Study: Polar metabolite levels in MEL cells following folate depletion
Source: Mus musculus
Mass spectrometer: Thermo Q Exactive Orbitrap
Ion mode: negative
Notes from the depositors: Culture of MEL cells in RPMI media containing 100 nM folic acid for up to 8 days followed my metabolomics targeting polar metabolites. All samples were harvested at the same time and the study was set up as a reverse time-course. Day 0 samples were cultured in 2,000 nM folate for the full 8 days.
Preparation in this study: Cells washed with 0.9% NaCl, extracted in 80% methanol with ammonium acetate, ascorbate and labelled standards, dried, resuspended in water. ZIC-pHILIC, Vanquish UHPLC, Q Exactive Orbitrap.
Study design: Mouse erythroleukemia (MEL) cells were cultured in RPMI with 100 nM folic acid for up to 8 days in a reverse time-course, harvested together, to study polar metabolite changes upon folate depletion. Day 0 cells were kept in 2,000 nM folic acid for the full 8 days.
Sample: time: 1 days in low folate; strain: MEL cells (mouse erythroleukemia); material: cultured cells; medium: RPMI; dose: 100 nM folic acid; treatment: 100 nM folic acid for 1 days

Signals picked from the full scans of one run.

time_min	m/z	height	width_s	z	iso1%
6.26	216.015	1.1e5	22	-	-
6.26	191.030	8.6e4	33	-	-
6.26	298.039	5.9e4	16	-	-
6.26	429.153	5.3e4	19	-	-
6.29	194.992	5.0e5	33	-	-
6.29	306.052	2.2e5	20	-	-
6.29	261.043	2.0e5	32	-	-
6.29	387.020	1.4e5	24	-	-
6.29	113.992	1.4e5	24	-	-
6.29	100.012	1.2e5	17	-	-
6.29	188.050	1.0e5	29	-	-
6.29	389.019	9.4e4	23	-	-
6.29	124.988	9.0e4	33	-	-
6.29	187.128	7.6e4	42	-	-
6.29	517.212	7.6e4	37	-	-
6.29	503.197	6.9e4	27	-	-
6.29	457.177	6.1e4	17	-	-
6.31	390.038	4.8e5	24	-	-
6.31	281.016	3.7e5	24	-	-
6.31	369.009	2.7e5	27	-	-
6.31	255.013	2.7e5	43	-	-
6.31	409.044	2.3e5	20	-	-
6.31	382.064	2.2e5	35	-	-
6.31	250.057	1.6e5	27	-	-
6.31	152.981	1.5e5	33	-	-
6.31	149.048	1.1e5	20	-	-
6.31	381.080	9.5e4	19	-	-
6.31	305.033	8.4e4	22	-	-
6.31	353.038	7.9e4	29	-	-
6.31	129.059	6.7e4	47	-	-
6.31	187.055	6.5e4	17	-	-
6.31	149.035	6.1e4	39	-	-
6.31	191.108	4.9e4	10	-	-
6.31	480.069	4.9e4	9	-	-
6.31	118.023	4.8e4	30	-	-
6.31	343.030	4.8e4	7	-	-
6.31	270.987	4.6e4	17	-	-
6.33	116.983	2.0e5	23	-	-
6.33	213.002	1.5e5	101	-	-
6.33	154.015	1.4e5	19	-	-
